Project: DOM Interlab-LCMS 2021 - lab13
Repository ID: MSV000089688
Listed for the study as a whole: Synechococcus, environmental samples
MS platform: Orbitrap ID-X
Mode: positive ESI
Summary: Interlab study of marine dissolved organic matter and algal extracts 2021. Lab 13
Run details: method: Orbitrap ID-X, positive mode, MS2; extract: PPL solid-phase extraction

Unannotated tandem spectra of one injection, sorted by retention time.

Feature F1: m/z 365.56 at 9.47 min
365.56 100
365.52 55
349.51 71
333.46 30
331.48 42
317.45 31
315.47 28
305.44 32
303.46 28
287.45 26
287.41 35
273.38 35
245.36 32
243.38 30
231.33 27
227.33 26

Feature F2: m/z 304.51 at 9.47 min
290.35 23
269.44 17
251.41 12
237.38 23
223.39 85
219.36 16
209.36 20
191.33 100
173.30 85
149.28 11
139.21 12
131.22 10
125.18 16
109.21 11
107.19 10
95.18 24
81.15 24

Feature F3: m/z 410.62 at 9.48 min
395.60 49
395.56 100
393.74 39
377.57 74
377.53 68
363.54 46
363.50 98
349.51 37
345.51 49
345.48 57
335.48 51
317.49 38
317.45 66
303.42 52
301.44 41
285.39 37
257.37 47

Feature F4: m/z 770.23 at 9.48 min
770.23 100
754.09 2
753.20 2
752.20 4
728.70 2
711.15 17
710.15 22
693.12 5
692.12 10
675.10 3
674.09 2
502.54 2
401.04 2
349.51 2
330.16 1
205.29 1
202.45 1
201.33 1
190.46 1
187.26 1
180.39 1
173.55 2
167.24 2
166.10 1
151.22 1
146.86 1
146.86 2
146.85 2
133.23 1
126.29 1
107.19 1
93.10 1
85.69 1
85.58 2
85.58 2

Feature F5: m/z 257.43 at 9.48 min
257.43 13
239.40 39
221.37 100
203.34 14
193.35 17
193.31 33
185.32 12
175.32 22
175.29 24
157.26 11
147.26 35
133.23 13
123.20 15
119.20 15
95.18 15
81.15 13

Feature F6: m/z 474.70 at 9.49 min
474.75 29
474.72 24
474.69 48
457.67 53
457.64 42
439.63 77
433.61 41
425.60 100
425.57 37
407.57 72
393.54 52
379.55 35
375.52 50
365.52 61
347.49 48
315.43 34
287.41 33
181.27 34
173.55 55
167.24 38

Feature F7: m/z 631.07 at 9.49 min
631.07 100
614.05 10
613.04 22
596.02 5
595.02 12
563.81 1
547.06 1
515.86 1
497.83 1
482.22 1
481.54 1
472.80 1
442.27 1
276.47 2
258.44 2
231.33 1
223.28 1
189.31 1
173.54 2
168.30 3
165.25 1
161.26 1
151.26 1
146.86 1
146.85 1
146.84 1
137.23 1
133.23 1
124.23 2
124.20 1
121.22 1
109.17 2
98.19 3

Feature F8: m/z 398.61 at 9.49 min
381.57 100
381.53 86
363.58 49
363.54 74
349.51 99
349.47 74
335.52 46
331.48 64
321.45 66
303.46 58
303.42 50
289.43 52
289.39 60
271.40 46
243.38 44
173.54 53

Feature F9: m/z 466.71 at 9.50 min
466.75 15
466.71 39
466.67 28
450.67 15
449.70 14
449.66 100
449.63 57
435.60 36
431.67 26
431.63 92
431.60 33
417.60 89
417.57 53
413.61 33
403.61 28
399.58 48
389.58 38
389.54 42
385.58 28
371.55 47
371.52 33
357.52 35
357.49 28

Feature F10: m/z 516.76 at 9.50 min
516.77 34
516.74 71
500.72 35
499.72 37
482.69 47
481.72 25
481.69 74
481.65 35
475.67 36
468.66 44
468.62 33
467.65 100
467.62 66
464.74 89
463.66 24
449.66 42
449.63 67
435.60 53
435.56 33
421.60 61
417.57 40
389.54 53
357.49 47
329.46 39
173.27 32
155.22 33
123.20 36
119.20 33
109.17 32

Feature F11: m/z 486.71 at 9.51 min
486.70 22
469.67 55
451.68 44
451.64 70
437.61 100
437.58 35
433.65 23
419.62 51
419.59 74
405.56 49
391.56 52
387.53 40
377.53 46
373.53 39
359.50 66
345.48 34
341.48 39
317.45 35
313.45 42
173.54 48

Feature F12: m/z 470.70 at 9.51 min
470.45 21
453.66 67
453.62 35
435.67 34
435.63 93
435.60 31
421.60 100
421.57 62
417.60 38
403.57 79
393.58 38
393.54 31
389.54 37
375.55 46
375.52 30
361.52 42
357.52 31
343.49 34
145.23 42

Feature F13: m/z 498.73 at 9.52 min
482.69 35
481.72 27
481.68 56
467.65 18
464.70 21
464.66 16
463.73 20
463.69 69
463.66 74
462.73 21
450.63 28
449.66 47
449.63 100
449.59 24
445.66 28
431.63 39
431.60 42
421.60 33
417.57 37
403.58 47
389.54 38
385.58 23
385.55 30
371.52 24
357.49 33
343.49 35
311.44 22
173.54 30

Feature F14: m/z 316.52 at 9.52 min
299.48 16
281.45 9
267.42 52
249.40 37
231.37 20
221.37 100
205.36 9
203.34 36
187.33 14
185.32 18
161.29 12
151.23 9
139.21 14
123.20 9
119.20 10
81.15 21

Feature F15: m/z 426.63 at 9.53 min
426.72 43
409.59 92
395.56 27
391.60 28
391.56 85
377.53 100
363.54 34
359.51 65
349.51 53
345.51 30
345.48 42
335.48 33
331.48 65
317.45 40
303.46 29
299.42 36
271.40 27

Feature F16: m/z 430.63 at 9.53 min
430.65 25
430.62 32
413.59 31
395.60 40
395.56 45
381.57 31
381.53 100
363.54 37
363.50 39
353.51 35
349.47 42
335.48 47
321.45 46
303.42 37
275.40 30
261.37 31
173.54 31

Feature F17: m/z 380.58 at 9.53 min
380.67 100
380.59 26
363.54 70
363.50 21
349.51 27
345.51 73
331.48 43
317.49 60
313.45 19
303.46 39
286.50 27
285.43 42
271.40 25
257.41 31
257.37 20
243.38 30
243.34 22

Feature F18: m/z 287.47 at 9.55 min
223.39 29
219.35 16
209.36 20
191.33 73
173.55 22
173.30 100
149.28 14
131.22 14
114.10 3
107.19 17
106.19 73
95.18 30
88.16 25
81.15 28
71.16 19
67.12 22
57.13 33

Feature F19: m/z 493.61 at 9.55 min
493.73 16
493.69 53
493.66 23
493.62 100
477.69 15
476.71 6
476.67 7
475.70 7
475.67 9
459.69 6
459.66 20
445.63 15
427.60 11
211.36 12
173.54 15
157.26 11
143.23 12
133.23 12
131.22 12
119.20 12
117.19 17
105.17 12
95.18 11
93.16 21
85.15 12
79.13 13

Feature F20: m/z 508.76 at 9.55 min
508.73 43
492.72 38
491.71 86
477.65 56
474.69 56
473.69 100
460.62 31
459.66 97
455.66 36
445.66 38
441.63 53
431.63 64
427.63 34
423.60 33
417.60 49
413.60 65
399.58 39
395.58 52

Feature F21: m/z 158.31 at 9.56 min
158.31 100
102.19 37
57.13 24

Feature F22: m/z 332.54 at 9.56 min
332.65 33
283.43 11
265.41 8
252.38 9
251.38 100
233.35 33
223.35 23
215.32 15
205.33 20
195.33 6
187.30 12
149.21 6
135.21 7
123.20 16
111.15 46
88.16 7

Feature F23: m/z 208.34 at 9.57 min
208.38 1
208.34 45
167.27 4
167.18 4
165.24 4
149.24 1
144.14 18
126.11 22
121.22 1
121.10 7
103.07 20
93.16 1
85.04 100
57.13 2
57.02 3

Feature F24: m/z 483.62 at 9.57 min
483.68 5
483.62 100
467.69 7
467.65 10
466.68 4
449.66 8
449.62 10
435.63 9
435.60 12
417.57 9
389.54 8
337.55 8
289.50 16
147.26 11
141.21 11
133.23 11
119.20 10
107.19 9
93.16 17
89.13 21
81.15 10

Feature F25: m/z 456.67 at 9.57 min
456.68 16
439.67 27
439.63 79
421.64 42
421.60 72
407.57 100
407.54 24
403.57 27
393.58 29
389.58 31
389.55 57
379.55 43
375.52 32
361.52 45
357.49 27
347.49 37
343.49 26
329.46 43

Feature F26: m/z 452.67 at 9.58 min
452.68 41
435.67 22
435.63 100
417.64 37
417.60 89
403.57 80
391.60 47
389.58 38
385.55 48
375.55 48
357.52 51
345.55 36
343.49 37
329.50 45
313.49 49
299.46 40
297.44 35
253.41 36

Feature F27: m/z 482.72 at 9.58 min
482.80 23
482.72 36
466.68 28
465.71 37
465.67 81
447.68 50
447.64 92
433.65 23
433.61 95
429.65 29
415.59 62
405.59 57
387.56 48
289.50 100
147.26 49
141.21 62
133.23 57
119.20 58
107.19 46
105.17 49
95.18 47
93.16 89
89.13 98
81.15 47

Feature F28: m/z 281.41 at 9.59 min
281.45 12
281.41 100
263.42 8
249.40 10
245.40 6
231.37 6
221.34 9
203.34 10
189.28 7
161.26 8
137.23 6
133.23 7
123.20 11
119.20 7
111.15 6
99.14 9

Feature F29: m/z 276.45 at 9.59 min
227.35 47
213.32 38
209.32 4
195.29 43
181.30 7
177.27 8
167.27 100
149.24 21
139.25 12
133.23 3
131.22 6
121.22 11
115.15 1
111.15 5
107.19 6
95.18 5
93.16 2
85.11 1

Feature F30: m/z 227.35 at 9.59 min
213.32 8
195.29 15
177.27 6
167.27 100
149.24 19
139.25 30
131.22 7
121.22 22
111.15 11
107.19 9
97.16 9
95.18 6
93.16 11
85.11 3
83.13 7
79.13 7
67.12 4
55.07 12

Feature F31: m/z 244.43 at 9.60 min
244.51 19
212.37 100
194.35 17
184.35 8
167.31 18
166.32 23
159.27 7
149.28 36
107.19 9
97.16 6
93.16 11
83.17 16
81.15 11
69.14 12
67.12 8
57.13 9

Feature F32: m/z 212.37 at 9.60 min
212.37 100
184.35 16
167.31 18
166.32 70
149.28 50
148.14 3
121.22 15
107.19 23
97.16 13
95.18 11
93.16 31
89.04 8
85.04 2
83.17 46
81.15 30
69.14 46
67.12 19
57.13 15
55.11 29
55.07 8

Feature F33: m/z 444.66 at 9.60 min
427.62 39
409.59 66
403.57 31
395.56 100
377.53 73
367.54 28
363.50 37
353.51 29
349.51 43
345.48 31
335.48 35
335.44 31
331.48 29
317.45 37
303.42 29
173.55 30

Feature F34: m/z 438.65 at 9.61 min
438.68 12
438.65 27
421.64 34
421.60 74
407.57 30
403.61 31
403.57 59
397.57 33
389.54 63
375.55 23
371.52 34
365.51 100
361.52 41
343.49 38
329.46 30
323.46 50
301.44 26

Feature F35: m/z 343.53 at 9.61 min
343.62 10
343.53 27
343.49 4
299.46 5
275.44 5
267.39 3
247.41 3
244.34 5
243.34 100
225.31 3
199.27 26
187.22 8
173.54 6
169.19 4
143.15 48
142.26 3
140.15 2
125.12 20
101.20 21
99.08 50
89.15 6
83.17 28

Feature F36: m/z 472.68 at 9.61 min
455.68 26
455.64 45
437.65 68
437.61 66
423.62 48
423.58 100
405.59 60
405.56 67
395.56 31
391.56 35
391.53 63
377.53 40
363.50 61
345.48 43
317.45 34
303.42 30
299.42 31
173.54 43

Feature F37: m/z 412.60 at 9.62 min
395.60 52
395.56 88
377.57 72
377.53 73
363.54 70
363.50 100
345.51 68
345.48 54
335.48 64
331.45 35
321.45 42
317.49 40
317.45 70
303.46 44
303.42 54
257.37 39

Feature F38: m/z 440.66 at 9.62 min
440.74 35
440.67 22
440.63 59
423.62 98
423.59 35
409.59 32
405.59 95
398.57 36
391.56 100
391.53 45
373.53 65
366.52 58
363.54 40
345.51 58
331.48 46
327.48 31
324.46 36
313.45 37

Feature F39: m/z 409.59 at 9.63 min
409.59 100
393.58 88
393.54 40
377.53 50
375.55 66
361.52 62
345.47 31
343.49 40
333.50 35
331.48 36
317.45 35
315.47 44
299.42 37
287.45 35
271.40 42
257.37 37

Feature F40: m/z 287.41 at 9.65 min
287.45 68
287.41 33
227.37 24
227.33 19
195.29 19
191.33 18
173.54 25
173.30 24
135.21 18
107.19 18
106.19 100
95.18 18
88.16 42
85.04 10
81.15 19
71.16 25
57.13 44
